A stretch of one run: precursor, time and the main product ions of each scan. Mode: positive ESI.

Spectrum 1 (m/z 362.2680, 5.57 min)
362.264 100
303.230 44
299.194 34
360.232 26
117.055 21
344.253 20
257.231 20
202.165 18
159.114 17
197.134 17
253.180 16
305.241 16
299.165 15
321.236 15
304.239 14
175.144 13
301.199 13
211.153 11
325.244 11
163.074 10
170.109 10
275.237 8

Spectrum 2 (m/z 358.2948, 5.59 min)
358.298 100
301.191 37
312.119 35
286.249 35
299.185 32
296.032 31
237.165 31
250.002 31
175.134 30
255.093 29
341.205 25
264.224 24
133.100 21
356.148 21
339.268 20
340.221 19
318.079 12
339.222 6
239.724 5

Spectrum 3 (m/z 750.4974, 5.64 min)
750.492 100
748.544 5
747.481 4
730.525 4
273.140 4
731.523 4
709.167 3
653.254 3
177.102 3
546.128 3
249.132 3
568.306 3
215.062 3
705.983 3
729.531 3
227.124 3
748.460 3
679.449 3
181.090 3
519.301 3
308.089 2
635.004 2

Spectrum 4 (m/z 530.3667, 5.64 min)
530.368 100
295.684 10
511.389 9
525.317 9
247.096 8
527.342 8
528.401 7
173.998 7
133.081 6
325.176 6
352.058 6
464.507 6
276.156 6
263.035 6
362.221 6
139.121 6
433.990 6
327.207 6
469.279 6
469.321 5
345.177 5
442.138 5

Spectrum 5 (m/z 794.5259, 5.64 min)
794.524 100
756.068 14
790.488 13
335.251 11
635.503 10
523.224 10
468.295 10
397.229 9
217.131 9
755.957 8
485.215 8
558.674 8
204.166 8
648.371 7
680.379 7
306.152 7
178.118 7
585.283 7
644.317 7
607.163 7
421.240 7
228.135 7

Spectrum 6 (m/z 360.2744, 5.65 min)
188.124 100
360.271 57
206.136 22
189.131 9

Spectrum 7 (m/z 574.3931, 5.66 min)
574.393 100
572.452 12
254.151 11
101.061 8
193.051 8
240.152 8
287.112 8
208.053 7
233.070 7
249.175 6
198.913 6
283.203 6
507.330 6
258.281 6
369.196 5
377.705 5
479.321 5
245.214 5
407.101 5
543.385 5
456.049 5
479.183 5

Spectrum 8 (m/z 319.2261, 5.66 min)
273.215 100
255.203 95
199.147 85
301.207 85
193.130 68
185.130 67
231.138 66
283.203 65
230.170 64
291.260 62
131.084 61
147.117 60
317.689 59
209.024 58
177.086 52
274.220 50
139.107 45
317.200 44
191.139 40
247.174 37
301.184 35
303.247 35

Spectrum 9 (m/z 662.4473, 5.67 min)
662.438 100
263.024 10
286.175 9
382.257 9
133.087 8
239.172 8
604.127 8
329.200 8
347.176 8
459.218 8
273.221 7
660.847 7
513.349 7
355.160 6
546.315 6
103.073 6
171.116 6
617.209 6
147.061 5
301.149 5
660.480 5
310.241 5

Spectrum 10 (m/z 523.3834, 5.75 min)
157.119 100
215.165 71
523.381 51
99.080 33
97.073 29
434.109 29
228.117 27
117.090 26
158.119 25
291.218 25
215.195 25
343.272 24
175.132 23
390.305 23
214.871 22
101.093 22
228.138 22
240.230 22
303.233 21
91.062 21
159.125 20
399.169 19

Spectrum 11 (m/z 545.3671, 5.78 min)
545.367 100
228.119 25
339.182 13
472.354 12
543.267 11
193.127 9
222.065 9
85.099 9
543.328 9
126.131 8
483.327 8
255.234 8
366.268 8
451.776 8
478.249 7
527.019 7
248.096 7
380.224 7
103.075 7
487.246 7
294.185 7
317.191 7

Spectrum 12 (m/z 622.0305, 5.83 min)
622.028 100
619.304 17
133.085 13
413.972 13
499.370 12
269.934 11
367.254 11
329.972 11
620.305 11
393.971 10
378.155 10
101.057 10
297.199 10
342.211 9
582.899 9
103.079 9
164.954 8
254.248 8
298.200 8
540.020 8
449.279 7
393.272 7

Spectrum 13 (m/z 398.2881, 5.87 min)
398.285 100
319.276 20
151.101 15
254.269 13
89.059 12
300.163 12
359.253 11
251.907 10
359.697 10
384.253 9
157.051 8
325.201 8
362.784 7
275.196 6
321.294 6
357.147 6
396.289 5
363.187 5
380.307 5
391.721 4
257.180 3
341.196 2

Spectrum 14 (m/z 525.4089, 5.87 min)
523.304 100
385.296 37
509.405 26
508.389 21
201.073 18
270.250 17
481.219 17
185.149 16
226.159 16
229.217 16
408.258 15
323.201 14
435.210 13
177.109 13
428.339 13
404.145 12
273.217 12
221.136 12
219.115 11
304.201 11
313.211 11
518.336 11

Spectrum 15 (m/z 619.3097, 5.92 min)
619.310 100
500.362 9
499.349 8
539.996 7
617.377 7
413.194 7
617.301 5
601.320 5
539.395 4
309.962 4
232.041 4
439.228 4
184.101 4
133.088 3
85.063 3
182.090 3
209.118 3
401.184 3
289.167 3
616.471 3
129.125 3
266.191 3

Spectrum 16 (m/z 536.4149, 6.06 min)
254.246 100
536.414 27
255.249 18
492.385 5

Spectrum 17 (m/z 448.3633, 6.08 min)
254.246 100
255.249 19
448.362 18

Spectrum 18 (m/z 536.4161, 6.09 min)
254.247 100
493.334 29
536.418 29
255.250 15
534.358 13
492.389 9
495.235 7
494.329 6
399.298 6
518.406 5
177.114 5
355.888 5
216.019 5
470.351 5
495.323 5
183.172 5
145.137 5
314.083 4
182.054 4
482.284 4
481.122 4
493.420 4

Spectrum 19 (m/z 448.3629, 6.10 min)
254.247 100
448.365 32
255.252 23
407.194 9
402.252 9
402.282 9
399.259 8
186.079 7
276.017 7
87.042 6
349.144 6
277.920 6
429.327 6
273.175 6
318.213 6
406.200 6
428.332 5
419.165 5
363.238 5
371.253 5
273.254 5
249.045 4

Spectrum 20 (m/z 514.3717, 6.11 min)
133.084 100
431.252 54
211.131 50
261.131 45
495.396 44
437.346 43
189.112 41
316.861 41
388.728 41
161.117 38
471.340 35
457.214 35
425.338 32
456.374 32
121.063 32
263.166 32
512.321 31
239.145 29
299.211 29
180.989 29
177.121 28
205.149 28

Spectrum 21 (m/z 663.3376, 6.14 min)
663.332 100
543.381 21
343.217 6
133.084 6
661.425 6
177.115 5
277.215 5
583.448 5
660.405 5
365.135 5
283.107 4
366.138 4
233.189 4
147.102 3
516.397 3
223.155 3
561.405 3
167.099 3
278.222 3
563.401 3
455.344 3
287.140 3

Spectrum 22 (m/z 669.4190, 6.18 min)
669.417 100
575.413 15
573.408 7
341.211 6
487.364 6
443.350 6
291.215 5
349.148 5
342.206 5
207.072 5
221.138 5
498.280 5
666.890 4
102.062 4
177.107 4
319.220 4
463.273 4
655.359 4
170.085 4
239.149 4
533.332 3
667.857 3

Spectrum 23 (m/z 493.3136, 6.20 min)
493.311 100
451.196 9
415.277 8
240.228 6
435.236 5
175.131 4
102.068 4
239.177 4
191.125 4
177.111 3
273.258 3
443.188 3
355.282 3
418.192 3
463.767 3
442.218 3
276.189 3
257.180 3
185.157 3
229.224 3
293.192 3
235.171 3

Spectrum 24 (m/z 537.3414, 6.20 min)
537.336 100
399.302 17
495.236 14
240.230 10
459.297 7
327.215 7
150.099 7
384.021 6
185.187 6
110.035 6
287.254 6
479.307 5
133.085 5
127.109 5
268.223 5
101.058 5
283.202 5
189.108 5
215.078 5
237.074 4
107.084 4
239.164 4

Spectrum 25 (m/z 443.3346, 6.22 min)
443.335 100
363.312 34
195.117 18
441.321 12
205.156 11
254.247 10
423.332 8
315.169 8
257.269 7
213.163 7
207.174 7
221.148 6
228.146 6
279.224 6
435.288 6
191.180 6
364.324 6
112.091 5
405.043 5
227.176 5
427.267 5
190.166 4

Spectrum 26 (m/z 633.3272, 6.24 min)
633.325 100
513.374 10
553.369 4
553.426 3
554.450 2
514.382 2
353.158 1
519.189 1
191.143 1
377.267 1
261.170 1
421.359 1
313.215 1
631.425 1
304.247 1
390.227 1
133.085 1
177.107 1
555.456 1
631.330 1
295.255 1
199.090 1

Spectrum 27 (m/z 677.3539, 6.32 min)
677.350 100
557.400 9
597.459 6
558.411 4
577.414 2
619.394 2
247.202 2
575.411 1
576.411 1
620.415 1
191.129 1
457.322 1
133.086 1
293.201 1
598.468 1
331.167 1
103.039 1
597.379 1
573.389 1
661.463 1
193.048 1
662.452 1

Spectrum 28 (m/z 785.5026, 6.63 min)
785.503 100
685.375 6
783.445 5
782.543 5
178.102 3
782.000 3
768.324 3
615.707 3
507.284 2
781.530 2
586.383 2
775.106 2
177.109 2
769.103 2
147.087 2
145.117 2
649.446 2
419.199 2
200.096 2
726.442 2
190.154 2
332.171 2

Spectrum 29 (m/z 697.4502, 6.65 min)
697.446 100
157.123 5
694.488 4
215.163 4
99.079 3
694.951 3
171.063 2
695.474 2
101.065 2
427.187 2
125.130 2
597.326 2
591.799 2
541.409 2
243.131 2
115.956 1
186.093 1
189.143 1
195.119 1
328.225 1
419.227 1
497.328 1

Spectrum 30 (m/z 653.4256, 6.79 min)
653.423 100
89.061 7
651.413 7
323.266 5
616.388 4
228.115 4
177.111 4
553.291 4
553.435 4
322.272 3
365.988 3
536.093 3
427.327 3
149.040 3
161.111 3
353.203 3
259.221 3
548.381 3
376.221 3
459.288 3
539.367 3
209.130 3

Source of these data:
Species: Homo sapiens
Acquired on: maXis
Preparation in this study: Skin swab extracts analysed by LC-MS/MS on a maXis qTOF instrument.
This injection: material: skin swab extract
Dataset: skin swabs
Repository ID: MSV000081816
